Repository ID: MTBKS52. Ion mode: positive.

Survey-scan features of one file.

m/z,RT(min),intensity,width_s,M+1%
165.986,13.34,1.5e1,3,-
183.966,13.34,5.5e0,5,-
184.988,13.36,5.4e1,7,-
417.216,13.37,2.1e1,8,-
140.997,13.38,3.1e1,10,-
101.965,13.38,6.6e0,8,-
260.884,13.38,6.1e0,5,-
101.511,13.39,1.1e1,18,-
142.992,13.39,1.6e1,6,-
115.972,13.40,3.2e1,9,-
141.982,13.41,4.0e1,2,-
241.874,13.41,1.8e1,4,-
101.017,13.43,1.0e1,5,-
337.264,13.44,4.4e1,5,-
223.987,13.44,1.5e1,3,-
101.077,13.45,1.6e1,11,-
274.851,13.46,5.1e0,5,-
137.969,13.47,1.4e1,8,-
256.914,13.47,1.0e1,4,-
158.967,13.48,3.2e1,7,-
102.100,13.48,5.1e0,4,-
145.953,13.49,1.9e1,4,-
114.019,13.50,7.1e0,6,-
113.094,13.50,5.1e0,7,-
141.001,13.51,3.0e1,5,-
270.088,13.51,1.6e1,5,-
541.143,13.51,1.5e1,3,-
117.963,13.51,1.4e1,7,-
113.019,13.52,3.1e1,41,-
101.077,13.52,1.6e1,11,-
245.870,13.52,1.6e1,4,-
101.970,13.52,6.6e0,4,-
531.223,13.52,5.1e0,5,-
241.877,13.53,2.1e1,4,-
111.124,13.53,9.1e0,6,-
291.879,13.54,1.3e1,3,-
639.097,13.54,9.3e0,5,-
137.972,13.55,1.3e1,7,-
243.877,13.56,3.5e1,5,-
113.970,13.56,2.1e1,12,-
101.010,13.56,9.2e0,4,-
102.129,13.56,8.7e0,3,-
100.964,13.56,7.1e0,5,-
245.878,13.56,1.7e1,4,-
313.241,13.56,6.1e0,6,-
521.196,13.57,6.1e0,5,-
142.989,13.58,1.8e1,5,-
115.969,13.60,3.4e1,16,-
256.904,13.60,1.0e1,6,-
290.600,13.61,2.0e1,4,-
149.023,13.62,8.3e0,7,-
466.238,13.63,3.4e1,13,-
110.024,13.63,2.6e1,17,-
141.956,13.64,1.6e1,5,-
128.958,13.64,1.0e1,2,-
140.996,13.65,3.6e1,7,-
578.158,13.65,1.4e1,5,-
966.448,13.65,1.2e1,3,-
153.961,13.65,8.1e0,5,-
541.144,13.66,3.4e1,4,-
304.968,13.66,2.1e1,7,-
100.017,13.66,1.9e1,16,-
114.017,13.66,9.1e0,10,-
639.092,13.67,1.6e1,5,-
101.513,13.67,1.5e1,3,-
145.957,13.67,2.0e1,5,-
142.996,13.67,1.4e1,4,-
158.962,13.68,1.5e1,5,-
579.143,13.68,9.1e0,7,-
246.879,13.68,5.1e0,5,-
271.086,13.69,2.6e1,3,-
100.965,13.69,8.1e0,3,-
620.577,13.69,8.1e0,5,-
182.964,13.70,3.0e1,5,-
142.993,13.70,1.6e1,9,-
966.468,13.71,1.0e1,5,-
243.882,13.72,3.6e1,10,-
340.347,13.72,1.5e1,4,-
111.125,13.72,4.1e0,5,-
302.964,13.72,3.9e1,10,-
241.883,13.72,2.2e1,5,-
536.138,13.72,1.2e1,5,-
149.029,13.73,7.1e0,5,-
270.090,13.74,3.8e1,3,-
540.158,13.74,3.3e1,9,-
537.145,13.74,1.7e1,11,-
509.248,13.74,1.4e1,3,-
144.979,13.74,1.2e1,5,-
965.457,13.75,1.8e1,7,-
124.969,13.75,6.1e0,4,-
303.972,13.75,5.1e0,5,-
137.964,13.77,1.0e1,3,-
271.584,13.77,7.1e0,4,-
153.958,13.77,7.1e0,5,-
102.511,13.78,5.1e0,4,-
141.957,13.78,1.9e1,3,-
101.971,13.78,6.8e0,8,-
640.067,13.78,5.1e0,6,-
113.968,13.79,1.9e1,14,-
291.101,13.79,8.9e0,6,-
417.204,13.79,5.1e0,6,-
182.966,13.80,3.8e1,4,-
483.239,13.80,3.0e1,5,-
245.871,13.80,1.4e1,5,-
161.984,13.80,6.7e0,5,-
158.964,13.81,1.4e1,4,-
300.961,13.81,6.1e0,3,-
223.983,13.82,2.4e1,15,-
149.022,13.82,8.6e0,9,-
102.138,13.82,4.1e0,3,-
113.019,13.83,3.5e1,43,-
100.016,13.83,2.1e1,13,-
304.956,13.83,1.6e1,3,-
112.099,13.83,6.1e0,3,-
125.966,13.83,5.1e0,5,-
115.971,13.83,2.9e1,13,-
524.321,13.83,1.8e1,4,-
639.087,13.83,1.4e1,5,-
256.907,13.83,1.3e1,8,-
751.434,13.83,9.1e0,4,-
291.593,13.83,6.1e0,5,-
606.575,13.83,5.1e0,5,-
540.145,13.84,1.5e1,4,-
774.522,13.84,4.1e0,4,-
241.879,13.85,2.4e1,4,-
340.337,13.85,2.1e1,6,-
245.879,13.85,1.8e1,3,-
101.014,13.85,1.0e1,24,-
138.979,13.86,1.0e1,5,-
101.510,13.86,8.1e0,4,-
243.877,13.87,4.2e1,5,-
114.019,13.87,7.1e0,6,-
422.374,13.87,5.1e0,4,-
337.258,13.88,1.5e1,4,-
101.075,13.89,1.8e1,17,-
165.989,13.90,1.8e1,11,-
141.986,13.91,4.6e1,11,-
145.959,13.91,2.6e1,21,-
125.972,13.91,8.1e0,5,-
580.527,13.91,8.1e0,4,-
774.576,13.91,6.1e0,4,-
663.405,13.91,6.1e0,3,-
137.966,13.92,1.1e1,5,-
487.335,13.92,9.1e0,4,-
417.206,13.92,8.3e0,7,-
562.498,13.92,6.1e0,6,-
146.984,13.93,1.0e1,4,-
592.535,13.94,9.1e0,3,-
128.957,13.94,9.1e0,5,-
140.997,13.95,5.0e1,14,-
575.342,13.97,1.2e1,4,-
241.879,13.98,1.6e1,5,-
101.963,13.99,7.1e0,3,-
247.862,14.00,6.1e0,5,-
839.485,14.00,1.2e1,4,-
552.488,14.01,6.1e0,4,-
112.519,14.03,2.9e1,4,-
245.865,14.03,1.7e1,3,-
114.015,14.03,1.1e1,5,-
100.964,14.03,8.9e0,6,-
632.529,14.03,7.1e0,4,-
186.977,14.04,3.8e1,7,-
113.970,14.04,1.7e1,5,-
355.263,14.04,7.1e0,4,-
457.188,14.04,5.1e0,5,-
137.971,14.05,1.4e1,12,-
660.581,14.05,4.5e0,3,-
128.961,14.05,5.1e0,2,-
125.978,14.06,1.1e1,4,-
245.880,14.07,2.4e1,4,-
284.900,14.07,2.2e1,7,-
340.347,14.08,1.0e1,5,-
505.233,14.08,9.1e0,4,-
897.323,14.09,8.2e0,4,-
243.881,14.10,4.8e1,7,-
284.905,14.11,2.4e1,3,-
355.268,14.11,2.1e1,3,-
101.511,14.11,1.4e1,14,-
592.514,14.12,1.0e1,3,-
646.605,14.12,6.1e0,5,-
273.165,14.13,8.6e0,6,-
245.875,14.14,2.7e1,6,-
114.020,14.14,1.2e1,4,-
594.551,14.14,1.0e1,5,-
510.413,14.14,1.0e1,7,-
113.522,14.14,7.1e0,8,-
243.877,14.15,4.4e1,3,-
352.307,14.15,2.2e1,4,-
101.074,14.16,1.9e1,15,-
576.501,14.16,7.1e0,5,-
250.859,14.16,1.1e1,3,-
113.970,14.16,1.0e1,7,-
422.358,14.17,1.6e1,5,-
311.252,14.18,1.3e1,6,-
156.994,14.18,1.1e1,4,-
141.987,14.19,3.3e1,12,-
337.140,14.19,2.0e1,6,-
634.579,14.19,1.1e1,4,-
650.621,14.20,7.1e0,4,-
604.532,14.21,1.1e1,3,-
101.012,14.21,1.0e1,6,-
115.970,14.21,3.1e1,22,-
443.308,14.21,1.9e1,9,-
117.963,14.23,1.1e1,3,-
605.541,14.23,5.1e0,5,-
245.875,14.24,2.2e1,5,-
114.077,14.24,5.9e0,4,-
664.626,14.24,5.1e0,6,-
186.980,14.25,3.1e1,10,-
158.962,14.25,1.4e1,3,-
114.021,14.25,1.0e1,3,-
335.245,14.25,6.1e0,4,-
464.391,14.25,6.1e0,4,-
733.392,14.26,3.5e1,4,-
223.986,14.26,2.1e1,12,-
241.876,14.26,1.9e1,14,-
734.420,14.26,1.8e1,5,-
531.370,14.27,4.4e1,6,-
712.415,14.27,1.1e1,2,-
246.883,14.27,5.1e0,6,-
522.468,14.27,9.1e0,4,-
619.396,14.27,7.1e0,3,-
229.144,14.27,5.1e0,5,-
633.382,14.28,1.0e1,3,-
101.967,14.28,7.1e0,4,-
102.124,14.28,6.4e0,4,-
182.960,14.29,2.7e1,4,-
101.515,14.29,1.4e1,5,-
100.963,14.30,1.3e1,7,-
100.016,14.31,2.2e1,19,-
101.075,14.31,2.0e1,5,-
207.022,14.32,6.1e0,6,-
146.977,14.32,6.1e0,5,-
215.886,14.32,9.1e0,4,-
384.672,14.32,5.9e0,5,-
599.370,14.33,2.6e1,2,-
457.224,14.33,7.5e0,3,-
614.476,14.33,6.1e0,3,-
650.647,14.33,4.6e0,4,-
284.900,14.34,2.1e1,6,-
639.141,14.34,9.1e0,4,-
140.473,14.34,6.1e0,5,-
313.901,14.35,1.0e1,3,-
252.858,14.35,6.1e0,5,-
636.581,14.35,6.1e0,5,-
101.079,14.37,1.9e1,11,-
156.992,14.37,1.3e1,5,-
506.441,14.37,1.2e1,4,-
576.508,14.37,9.1e0,6,-
114.018,14.37,8.1e0,16,-
113.971,14.38,8.3e0,4,-
223.986,14.38,2.0e1,5,-
399.287,14.38,1.9e1,7,-
660.600,14.38,6.1e0,5,-
355.263,14.39,2.4e1,7,-
100.020,14.39,1.8e1,5,-
566.520,14.39,1.0e1,7,-
576.491,14.39,9.1e0,4,-
241.884,14.40,1.7e1,4,-
621.578,14.40,6.1e0,6,-
178.996,14.40,5.1e0,4,-
408.338,14.40,5.1e0,5,-
110.025,14.41,1.3e1,3,-
648.595,14.41,8.1e0,5,-
554.548,14.41,6.6e0,6,-
256.905,14.42,1.3e1,7,-
130.975,14.42,5.1e0,4,-
207.021,14.42,4.8e0,5,-
112.521,14.43,4.4e1,38,-
564.512,14.43,1.3e1,8,-
522.477,14.43,1.1e1,5,-
482.395,14.43,1.1e1,4,-
215.125,14.44,6.1e0,9,-
612.505,14.44,6.1e0,3,-
165.991,14.45,1.9e1,6,-
356.274,14.45,1.3e1,5,-
101.076,14.46,1.8e1,5,-
468.439,14.46,1.4e1,6,-
839.406,14.47,7.1e0,4,-
927.160,14.47,5.7e0,5,-
182.969,14.48,2.6e1,4,-
554.515,14.49,1.6e1,6,-
616.524,14.49,1.4e1,4,-
182.188,14.49,9.1e0,5,-
102.135,14.49,5.2e0,5,-
620.576,14.50,1.1e1,6,-
113.973,14.50,8.4e0,4,-
245.873,14.51,2.4e1,6,-
144.988,14.51,1.1e1,4,-
482.434,14.52,9.1e0,4,-
618.557,14.52,9.1e0,4,-
270.087,14.53,1.9e1,5,-
138.986,14.53,1.5e1,3,-
634.573,14.53,1.1e1,4,-
702.607,14.53,9.1e0,5,-
540.159,14.53,9.1e0,5,-
570.462,14.53,7.1e0,3,-
117.961,14.54,1.2e1,3,-
492.418,14.54,1.1e1,6,-
613.167,14.54,6.2e0,3,-
101.515,14.55,1.3e1,3,-
454.416,14.55,1.1e1,3,-
496.351,14.55,7.1e0,2,-
101.075,14.56,1.9e1,10,-
165.991,14.56,1.9e1,4,-
456.428,14.56,8.1e0,3,-
572.482,14.56,6.6e0,3,-
156.985,14.56,6.2e0,4,-
539.148,14.57,1.9e1,5,-
110.022,14.57,1.5e1,18,-
506.211,14.57,1.2e1,6,-
521.455,14.57,7.1e0,6,-
102.093,14.57,5.3e0,7,-
186.981,14.58,3.4e1,5,-
182.966,14.58,2.2e1,4,-
580.535,14.58,1.7e1,3,-
145.955,14.59,3.3e1,8,-
100.017,14.59,2.2e1,15,-
290.607,14.60,1.1e1,4,-
102.511,14.60,6.1e0,5,-
223.982,14.60,2.2e1,4,-
114.018,14.60,8.7e0,3,-
186.978,14.61,3.2e1,9,-
539.159,14.61,2.8e1,5,-
592.528,14.61,1.8e1,6,-
244.878,14.61,1.1e1,4,-
113.971,14.61,1.1e1,7,-
715.138,14.61,1.0e1,4,-
454.408,14.62,1.2e1,6,-
678.629,14.62,7.1e0,5,-
612.449,14.62,6.1e0,3,-
284.904,14.63,2.2e1,3,-
608.571,14.63,1.5e1,5,-
111.843,14.63,4.1e0,4,-
448.233,14.64,2.6e1,3,-
100.014,14.64,2.0e1,5,-
552.512,14.64,1.6e1,7,-
688.600,14.64,1.1e1,3,-
508.454,14.65,1.7e1,7,-
101.015,14.65,1.2e1,23,-
631.533,14.65,1.1e1,4,-
270.090,14.65,1.7e1,4,-
562.495,14.65,1.6e1,4,-
644.562,14.65,1.1e1,7,-
702.649,14.65,8.1e0,6,-
312.244,14.65,7.1e0,5,-
637.609,14.65,6.1e0,4,-
540.509,14.66,1.1e1,4,-
546.464,14.66,9.1e0,5,-
313.891,14.66,7.1e0,4,-
102.512,14.66,6.1e0,3,-
510.463,14.67,1.4e1,4,-
137.971,14.67,1.1e1,4,-
321.181,14.67,9.5e0,2,-
301.127,14.67,5.1e0,4,-
245.876,14.68,3.8e1,14,-
448.228,14.68,2.1e1,6,-
506.223,14.68,2.0e1,6,-
482.441,14.68,1.8e1,3,39
566.528,14.68,1.5e1,4,-
519.423,14.69,7.1e0,6,-
556.555,14.69,7.1e0,4,-
664.601,14.70,1.2e1,7,-
113.518,14.70,7.8e0,5,-
534.468,14.71,1.7e1,4,-
541.159,14.71,2.5e1,7,-
632.568,14.71,1.6e1,5,-
529.351,14.71,1.2e1,4,-
112.089,14.71,9.1e0,5,-
928.169,14.71,8.1e0,3,-
506.426,14.72,1.8e1,4,-
660.600,14.72,1.0e1,4,-
270.090,14.73,3.3e1,3,-
483.240,14.74,1.1e1,8,-
467.254,14.74,1.0e1,5,-
284.902,14.75,3.1e1,5,-
448.236,14.75,2.7e1,5,-
115.965,14.75,2.3e1,6,-
560.470,14.75,1.1e1,5,-
616.541,14.75,1.1e1,7,-
754.669,14.75,6.4e0,5,-
115.971,14.76,2.6e1,5,-
145.954,14.76,2.6e1,6,-
256.910,14.76,1.2e1,4,-
615.511,14.76,1.1e1,4,-
649.575,14.76,1.1e1,4,-
313.263,14.76,3.6e1,8,-
223.987,14.76,2.6e1,12,-
102.131,14.76,1.6e1,6,-
138.977,14.76,1.2e1,5,-
158.961,14.76,1.2e1,4,-
312.249,14.76,1.0e1,3,-
582.553,14.77,2.2e1,6,-
141.988,14.78,4.5e1,7,-
541.151,14.78,2.5e1,4,-
553.495,14.78,9.1e0,3,-
507.233,14.80,2.9e1,6,-
506.218,14.81,2.8e1,3,-
578.532,14.81,2.6e1,4,-
466.232,14.82,2.9e1,6,-
